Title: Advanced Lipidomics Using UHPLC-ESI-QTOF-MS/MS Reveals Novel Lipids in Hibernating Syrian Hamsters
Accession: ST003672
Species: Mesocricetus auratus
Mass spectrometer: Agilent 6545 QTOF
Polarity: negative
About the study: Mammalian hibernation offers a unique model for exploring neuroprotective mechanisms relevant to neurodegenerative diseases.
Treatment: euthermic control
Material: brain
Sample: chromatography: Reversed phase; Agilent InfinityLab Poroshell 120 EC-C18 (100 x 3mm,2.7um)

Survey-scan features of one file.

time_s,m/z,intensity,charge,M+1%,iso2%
603,1510.082,8.1e2,1,91,-
603,737.531,1.3e3,1,46,-
603,946.531,1.1e3,1,50,-
603,912.498,1.1e3,-,-,-
603,712.527,9.1e2,-,-,-
604,1012.547,4.7e3,-,-,-
604,614.518,1.6e3,1,24,-
604,944.610,8.3e2,-,-,-
604,665.516,8.2e2,-,-,-
604,666.296,1.9e3,-,-,-
604,824.497,1.7e3,1,57,-
604,906.501,7.9e2,-,-,-
604,1096.552,7.2e2,-,-,-
605,851.528,2.4e3,1,45,-
605,956.539,1.5e3,-,-,-
605,586.496,1.4e3,-,-,-
605,293.175,3.8e3,-,-,-
605,613.515,3.3e3,-,-,-
605,1013.550,2.6e3,1,47,16
605,736.527,2.4e3,-,-,-
605,875.539,1.7e3,-,-,-
605,886.494,9.1e2,-,-,-
605,933.539,8.2e2,-,-,-
606,726.317,1.3e3,1,34,-
606,870.522,1.2e3,-,-,-
606,932.548,2.2e3,-,-,-
606,1534.082,1.7e3,1,85,45
606,905.621,1.7e3,-,-,-
606,864.519,1.4e3,-,-,-
606,1556.065,1.4e3,1,103,52
606,1176.551,1.1e3,1,62,-
606,1038.541,9.2e2,-,-,-
606,306.218,8.4e2,-,-,-
607,874.536,3.3e3,-,-,-
607,1094.550,2.6e3,1,63,-
607,550.519,1.9e3,1,43,-
607,644.315,1.3e3,1,32,-
607,636.536,1.2e3,-,-,-
607,775.546,2.2e3,-,-,-
607,664.513,1.6e3,-,-,-
607,642.566,1.1e3,-,-,-
608,971.629,3.3e3,-,-,-
608,774.603,1.0e3,-,-,-
608,851.575,9.0e2,-,-,-
608,957.543,7.5e2,-,-,-
608,904.617,3.1e3,-,-,-
608,584.294,1.5e3,-,-,-
608,856.546,1.1e3,1,56,-
608,873.539,1.1e3,-,-,-
608,748.299,1.0e3,-,-,-
609,1052.628,1.5e3,1,66,29
609,860.554,1.1e3,1,57,-
609,970.535,1.0e3,-,-,-
609,775.610,8.1e2,-,-,-
609,808.321,7.9e2,1,51,-
609,970.625,5.9e3,-,-,-
609,774.543,4.5e3,-,-,-
609,972.630,1.4e3,-,-,-
609,121.029,1.2e3,-,-,-
610,842.596,3.0e3,1,62,-
610,794.612,2.1e3,1,53,-
610,776.551,9.2e2,-,-,-
610,770.553,7.8e2,-,-,-
610,764.580,5.0e3,1,49,-
610,813.622,1.7e3,-,-,-
611,728.603,3.7e3,1,47,17
612,468.281,3.6e3,-,-,-
612,580.530,1.1e3,1,47,-
612,750.543,4.9e3,1,53,-
612,803.627,1.7e3,1,48,-
612,871.628,1.1e3,1,32,-
613,624.556,2.1e3,-,-,-
613,832.546,1.2e3,-,-,-
613,952.628,8.7e2,-,-,-
614,870.625,2.0e3,-,-,-
614,643.526,9.5e2,-,-,-
615,180.939,9.2e2,-,-,-
615,625.559,7.5e2,-,-,-
617,471.280,1.2e3,-,-,-
618,776.579,1.6e3,-,-,-
618,806.590,2.7e3,-,-,-
618,551.010,7.2e2,-,-,-
619,695.546,1.5e3,-,-,-
619,792.553,4.1e3,1,51,-
619,777.584,8.3e2,-,-,-
620,188.959,7.3e2,-,-,-
620,807.594,1.6e3,1,32,-
621,178.944,9.5e2,-,-,-
622,306.995,8.0e2,-,-,-
622,1006.009,1.4e3,-,-,-
622,174.953,9.0e2,-,-,-
623,696.548,1.1e3,-,-,-
623,782.614,9.8e2,1,56,-
623,717.008,7.3e2,-,-,-
624,182.970,1.1e3,-,-,-
624,160.934,8.1e2,-,-,-
624,439.320,9.0e2,-,-,-
625,168.835,1.0e3,-,-,-
625,304.046,7.5e2,-,-,-
627,843.544,9.8e2,-,-,-
628,883.623,2.3e3,1,25,-
628,963.624,2.1e3,1,49,-
628,1039.925,7.6e2,-,-,-
629,1044.624,1.2e3,1,56,31
630,962.621,3.4e3,-,-,-
630,765.528,1.8e3,-,-,-
630,675.021,1.1e3,-,-,-
630,427.016,9.3e2,-,-,-
630,170.832,1.7e3,-,-,-
631,147.004,1.9e3,-,-,-
631,172.830,1.3e3,-,-,-
631,808.629,9.6e2,-,-,-
632,305.022,2.6e3,-,-,-
632,800.624,2.2e3,-,-,-
632,223.020,1.7e3,-,-,-
632,551.014,1.0e3,-,-,-
632,387.025,3.7e3,-,-,-
632,988.635,1.7e3,1,63,-
633,347.010,3.0e3,1,14,-
633,149.978,2.4e3,-,-,-
633,168.971,4.7e3,-,-,-
633,593.019,2.2e3,-,-,-
633,801.628,1.0e3,-,-,-
634,469.026,2.3e3,-,-,-
634,429.013,1.5e3,1,26,-
634,352.998,1.1e3,-,-,-
634,116.972,1.1e3,-,-,-
634,511.016,2.6e3,1,18,-
634,146.967,1.6e3,-,-,-
635,183.004,1.3e3,-,-,-
635,142.019,1.0e3,-,-,-
635,265.007,8.7e2,-,-,-
635,345.014,1.1e3,-,-,-
636,143.991,1.5e3,-,-,-
636,468.281,2.3e3,-,-,-
636,176.948,9.3e2,-,-,-
636,102.974,8.6e2,-,-,-
636,806.571,8.3e2,1,62,-
637,637.559,1.3e3,1,29,-
638,802.596,1.6e3,1,61,-
638,228.938,1.4e3,-,-,-
639,636.556,2.8e3,-,-,-
639,639.531,1.2e3,-,-,-
639,409.404,2.9e3,1,39,-
639,715.972,1.7e3,-,-,-
640,832.606,5.2e3,1,53,-
640,518.297,8.4e2,-,-,-
640,914.611,1.3e3,1,57,-
640,622.271,8.1e2,-,-,-
641,942.005,1.1e3,-,-,-
642,891.596,1.4e3,-,-,-
642,997.555,8.6e2,1,44,-
642,832.546,6.4e3,-,-,-
642,778.594,2.8e3,-,-,-
642,834.613,1.1e3,-,-,-
643,914.549,2.8e3,1,58,20
643,674.512,2.5e3,1,45,-
644,833.550,3.4e3,1,37,-
644,753.553,1.1e3,-,-,-
644,1078.554,9.1e2,-,-,-
644,188.960,7.3e2,-,-,-
644,996.552,1.4e3,-,-,-
644,779.598,1.3e3,-,-,-
644,102.931,9.4e2,-,-,-
644,339.247,8.1e2,-,-,-
644,540.267,7.3e2,-,-,-
645,167.975,1.5e3,-,-,-
645,756.515,7.4e2,-,-,-
646,941.003,4.9e3,-,-,-
646,516.300,7.3e2,-,-,-
647,158.938,1.0e3,-,-,-
648,817.594,2.0e3,-,-,-
648,101.966,1.9e3,-,-,-
648,1184.555,8.3e2,-,-,-
649,818.564,3.9e3,-,-,-
649,1021.555,1.9e3,-,-,-
649,869.559,1.7e3,-,-,-
649,814.306,7.8e2,-,-,-
649,938.549,6.3e3,-,-,-
649,1103.558,1.2e3,-,-,-
649,732.304,1.1e3,-,-,-
649,710.323,1.1e3,1,46,-
649,832.503,1.1e3,-,-,-
649,896.538,1.0e3,-,-,-
650,650.302,1.8e3,-,-,-
650,628.320,1.2e3,1,45,-
650,792.325,9.8e2,-,-,-
650,1046.546,9.7e2,1,43,-
650,964.544,8.7e2,-,-,-
650,226.163,8.4e2,-,-,-
650,872.521,8.0e2,1,54,-
650,816.591,6.2e3,-,-,-
650,468.281,3.9e3,-,-,-
650,517.297,1.5e3,-,-,-
650,199.097,7.7e2,-,-,-
651,1020.552,3.3e3,-,-,-
651,791.543,2.6e3,-,-,-
651,819.566,2.3e3,1,32,-
651,119.923,2.1e3,-,-,-
651,882.541,2.0e3,-,-,-
651,859.532,1.2e3,1,51,-
651,870.563,1.1e3,-,-,-
651,939.553,4.1e3,-,-,-
651,1102.554,1.8e3,-,-,-
651,499.451,1.5e3,1,34,-
651,974.621,1.1e3,1,57,52
651,842.585,8.5e2,-,-,-
651,920.506,7.9e2,-,-,-
652,918.633,3.2e3,1,57,24
652,978.540,7.3e2,1,76,-
653,883.545,1.1e3,-,-,-
653,568.298,1.1e3,-,-,-
653,894.623,4.6e3,1,37,-
654,156.942,1.0e3,-,-,-
654,870.622,8.7e2,1,61,-
655,804.555,1.2e3,1,55,-
656,102.964,1.4e3,-,-,-
657,828.610,9.9e2,-,-,-
657,1167.256,7.9e2,1,80,-
658,699.519,5.4e3,-,-,-
658,1163.260,1.0e3,-,-,-
658,120.923,8.2e2,-,-,-
659,240.059,2.7e3,-,-,-
659,297.046,2.4e3,-,-,-
659,1190.278,3.1e3,1,105,-
659,969.619,8.7e2,-,-,-
659,861.545,8.5e2,-,-,-
659,966.558,8.3e2,-,-,-
660,165.040,4.6e3,1,20,-
660,1164.260,1.3e3,1,110,77
660,1022.567,2.5e3,-,-,-
661,313.077,6.4e3,1,28,17
661,149.009,2.1e3,-,-,-
661,1110.541,7.8e2,-,-,-
661,241.056,1.9e3,-,-,-
661,834.519,8.8e2,-,-,-
662,805.615,5.1e3,-,-,-
662,940.564,4.5e3,1,54,20
662,800.559,1.4e3,1,61,46
662,1104.570,1.3e3,1,59,-
662,859.565,5.7e3,1,31,-
662,730.538,1.3e3,1,42,-
662,758.569,1.1e3,-,-,-
662,1050.619,8.4e2,-,-,-
663,865.538,2.8e3,1,32,-
663,972.641,2.7e3,-,-,-
663,1023.571,1.3e3,-,-,-
663,968.616,1.2e3,-,-,-
663,867.625,1.1e3,-,-,-
663,946.536,2.7e3,1,56,-
663,808.527,1.7e3,1,43,-
663,906.633,1.6e3,-,-,-
664,783.534,5.6e3,1,27,-
664,116.928,2.6e3,-,-,-
664,1028.539,1.6e3,1,57,-
664,624.556,7.8e2,-,-,-
664,864.534,5.4e3,-,-,-
664,973.644,1.7e3,-,-,-
664,185.081,1.0e3,-,-,-
664,255.196,8.2e2,-,-,-
664,1054.643,7.8e2,-,-,-
665,519.282,1.3e3,-,-,-
665,812.291,7.2e2,-,-,-
666,470.278,3.4e3,-,-,-
666,523.472,7.4e2,-,-,-
666,817.559,7.3e2,-,-,-
667,468.281,6.1e3,-,-,-
667,482.297,1.2e3,-,-,-
667,102.974,1.1e3,-,-,-
667,844.580,1.4e3,1,57,-
667,1099.629,7.9e2,-,-,-
668,582.369,1.5e3,1,51,-
668,1472.147,1.3e3,1,89,51
668,1140.613,1.2e3,1,51,-
668,132.922,1.1e3,-,-,-
668,754.566,8.4e2,-,-,-
668,353.206,7.3e2,-,-,-
668,841.603,3.0e3,-,-,-
668,854.578,1.9e3,1,59,-
668,815.618,1.9e3,-,-,-
669,1039.566,7.8e2,1,85,-
669,994.641,5.7e3,1,57,21
669,1016.623,4.1e3,1,56,17
669,934.619,3.5e3,1,50,-
669,768.553,2.9e3,1,54,-
669,1063.825,1.9e3,-,-,-
669,869.647,1.7e3,-,-,-
669,1098.626,1.4e3,-,-,-
669,495.441,8.1e2,-,-,-
670,870.645,6.5e3,1,54,23
670,898.676,5.0e3,1,53,17
670,850.542,2.9e3,1,57,96
670,703.567,1.2e3,-,-,-
670,1054.884,1.1e3,-,-,-
670,1222.616,7.9e2,-,-,-
670,852.617,6.2e3,1,52,18
670,1110.819,1.7e3,1,61,-
670,187.096,1.3e3,-,-,-
670,900.565,8.7e2,-,-,-
670,353.211,8.6e2,-,-,-
670,812.568,8.3e2,1,67,-
670,186.113,8.0e2,-,-,-
670,1026.852,7.7e2,1,85,-
670,710.565,7.7e2,-,-,-
670,889.625,7.6e2,-,-,-
671,874.557,6.1e3,1,56,-
671,1048.806,2.8e3,1,73,-
671,1062.821,2.8e3,-,-,-
671,956.560,2.6e3,1,52,23
671,1096.805,2.3e3,1,73,31
671,1082.789,1.9e3,1,67,-
671,888.636,1.6e3,1,46,-
671,512.352,1.5e3,-,-,-
671,1038.563,1.2e3,-,-,-
671,1076.642,9.3e2,-,-,-
671,1064.821,8.2e2,-,-,-
671,1076.835,2.3e3,1,65,28
671,271.227,1.1e3,-,-,-
671,1564.176,9.1e2,1,119,67
671,1055.889,8.9e2,-,-,-
671,774.626,8.6e2,-,-,-
671,837.574,8.2e2,-,-,-
672,253.217,1.2e3,-,-,-
672,313.237,8.4e2,-,-,-
672,876.559,2.2e3,1,53,80
672,1055.558,1.8e3,-,-,-
672,997.012,1.5e3,-,-,-
672,121.029,1.3e3,-,-,-
672,730.289,1.1e3,-,-,-
672,242.176,1.1e3,-,-,-
672,1090.849,1.1e3,1,62,-
672,838.576,9.0e2,-,-,-
672,936.633,8.1e2,-,-,-
672,139.023,7.9e2,-,-,-
672,786.503,7.3e2,-,-,-
673,1020.656,2.9e3,-,-,-
673,708.307,1.2e3,-,-,-
673,866.505,1.0e3,1,52,-
673,880.591,1.0e3,-,-,-
673,756.554,9.9e2,1,60,-
673,582.392,8.9e2,-,-,-
673,842.632,4.8e3,1,53,18
673,924.692,2.8e3,1,54,18
673,1074.820,2.2e3,1,73,-
673,1102.852,1.6e3,1,58,-
673,822.627,1.6e3,1,55,-
673,1122.820,1.4e3,1,78,-
673,841.633,1.3e3,-,-,-
673,1108.806,1.2e3,1,70,-
673,1136.836,1.2e3,1,63,-
673,895.663,1.0e3,-,-,-
673,928.670,8.5e2,-,-,-
673,840.576,8.3e2,-,-,-
673,544.301,7.2e2,-,-,-
674,928.582,4.9e3,1,60,-
674,881.648,4.5e3,-,-,-
674,896.659,3.9e3,1,66,-
674,960.634,2.0e3,1,57,-
674,1088.836,1.8e3,1,73,-
674,1042.638,1.7e3,1,54,-
674,806.987,1.0e3,-,-,-
674,194.081,9.0e2,-,-,-
674,790.310,8.6e2,-,-,-
674,836.538,8.4e2,-,-,-
674,648.285,2.2e3,1,32,-
674,1021.660,1.5e3,-,-,-
674,917.553,1.1e3,-,-,-
675,1054.555,2.9e3,-,-,-
675,1476.075,1.9e3,1,88,-
675,1522.162,1.7e3,1,102,-
675,785.507,9.8e2,-,-,-
675,972.552,6.0e3,1,54,-
675,1548.180,2.6e3,1,104,66
675,1454.093,2.3e3,1,87,42
675,779.578,1.7e3,-,-,-
675,812.527,1.2e3,-,-,-
675,789.543,7.4e2,-,-,-
676,834.548,6.0e3,1,42,-
676,1024.040,2.2e3,-,-,-
676,884.774,2.1e3,-,-,-
676,811.553,1.8e3,-,-,-
676,930.537,8.6e2,-,-,-
676,890.726,5.3e3,1,72,28
676,876.711,4.8e3,1,59,24
676,1500.075,2.1e3,1,98,75
676,703.549,1.9e3,-,-,-
676,862.694,1.8e3,1,52,-
677,1292.086,5.7e3,1,88,37
677,904.742,3.9e3,1,56,24
677,1316.085,3.1e3,1,99,46
677,1478.090,3.0e3,1,86,41
677,811.526,2.6e3,-,-,-
677,784.502,2.1e3,-,-,-
677,566.283,1.8e3,1,35,-
677,824.523,1.4e3,-,-,-
677,974.557,1.2e3,-,-,-
677,470.301,1.1e3,-,-,-
677,965.998,8.2e2,-,-,-
677,1582.077,7.5e2,1,85,-
677,857.545,7.3e2,-,-,-
